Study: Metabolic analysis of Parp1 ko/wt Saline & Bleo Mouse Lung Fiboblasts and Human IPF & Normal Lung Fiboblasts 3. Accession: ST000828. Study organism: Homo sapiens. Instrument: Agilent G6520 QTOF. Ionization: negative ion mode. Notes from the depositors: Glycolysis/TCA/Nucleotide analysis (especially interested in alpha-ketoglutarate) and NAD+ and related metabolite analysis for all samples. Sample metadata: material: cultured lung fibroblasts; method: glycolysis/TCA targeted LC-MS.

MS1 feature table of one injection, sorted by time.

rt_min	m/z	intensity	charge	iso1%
34.05	134.999	6.0e2	-	-
34.05	959.232	5.2e2	-	-
34.07	303.231	7.8e2	-	-
34.07	116.073	6.5e2	-	-
34.08	293.176	5.3e2	-	-
34.08	271.159	5.0e2	-	-
34.10	994.026	5.9e2	-	-
34.12	305.020	8.0e2	-	-
34.12	935.964	6.9e2	-	-
34.12	968.995	5.9e2	-	-
34.12	1006.978	5.5e2	-	-
34.12	387.014	5.4e2	-	-
34.13	138.021	7.1e2	-	-
34.13	313.077	5.5e2	-	-
34.13	174.956	5.3e2	-	-
34.13	183.006	4.9e2	-	-
34.15	258.922	8.0e2	-	-
34.15	757.975	7.4e2	-	-
34.15	209.070	7.0e2	-	-
34.15	152.930	6.1e2	-	-
34.15	469.939	4.9e2	-	-
34.17	225.079	7.4e2	-	-
34.17	329.091	5.6e2	-	-
34.20	723.483	5.1e2	2	117
34.22	435.082	8.5e2	-	-
34.23	250.040	8.8e2	-	-
34.23	417.068	7.3e2	-	-
34.23	197.806	6.9e2	-	-
34.23	211.061	6.8e2	-	-
34.23	196.903	6.1e2	-	-
34.23	174.056	5.0e2	-	-
34.25	242.215	6.0e2	-	-
34.25	725.985	5.9e2	-	-
34.27	593.973	9.2e2	-	-
34.27	165.040	8.9e2	-	-
34.27	357.930	7.7e2	-	-
34.27	603.956	7.2e2	-	-
34.27	138.016	5.7e2	-	-
34.27	187.097	5.0e2	-	-
34.28	999.017	8.7e2	-	-
34.28	199.171	7.9e2	-	-
34.28	380.989	5.1e2	-	-
34.28	345.005	4.9e2	-	-
34.30	269.245	8.8e2	-	-
34.30	242.175	5.5e2	-	-
34.32	174.993	8.1e2	-	-
34.32	725.503	7.9e2	-	-
34.32	286.104	6.6e2	-	-
34.32	280.974	5.8e2	-	-
34.33	271.155	6.0e2	-	-
34.35	608.101	6.3e2	-	-
34.37	276.048	5.6e2	-	-
34.37	277.044	5.5e2	-	-
34.38	347.008	7.3e2	-	-
34.38	195.030	7.3e2	-	-
34.38	1036.057	5.6e2	-	-
34.38	279.231	5.5e2	-	-
34.40	262.060	9.2e2	-	-
34.40	176.896	7.6e2	-	-
34.40	130.088	7.1e2	-	-
34.42	183.003	7.9e2	-	-
34.42	225.075	7.2e2	-	-
34.42	152.931	6.8e2	-	-
34.42	305.247	6.1e2	-	-
34.43	265.147	7.0e2	-	-
34.43	712.483	5.4e2	-	-
34.45	469.942	6.1e2	-	-
34.47	725.990	6.0e2	-	-
34.50	286.101	5.1e2	-	-
34.50	388.126	5.1e2	-	-
34.51	325.015	9.0e2	-	-
34.51	211.064	7.3e2	-	-
34.51	701.495	5.1e2	-	-
34.51	330.917	4.9e2	-	-
34.53	909.054	6.1e2	-	-
34.53	242.176	5.3e2	-	-
34.55	311.168	9.4e2	-	-
34.55	317.092	4.9e2	-	-
34.56	158.079	6.3e2	-	-
34.58	262.058	6.2e2	-	-
34.58	724.982	6.0e2	-	-
34.58	225.079	5.7e2	-	-
34.60	129.091	9.4e2	-	-
34.60	968.994	6.3e2	-	-
34.60	303.233	5.7e2	-	-
34.61	756.984	5.3e2	-	-
34.63	329.088	4.9e2	-	-
34.65	305.018	1.0e3	-	-
34.65	357.927	5.3e2	-	-
34.66	258.917	7.2e2	-	-
34.66	339.020	5.4e2	-	-
34.66	388.135	5.2e2	-	-
34.68	113.020	8.2e2	-	-
34.68	311.165	7.2e2	-	-
34.70	250.041	8.1e2	-	-
34.70	242.218	5.8e2	-	-
34.71	271.085	9.4e2	-	-
34.71	313.079	6.0e2	-	-
34.73	969.009	5.6e2	-	-
34.73	286.105	5.2e2	-	-
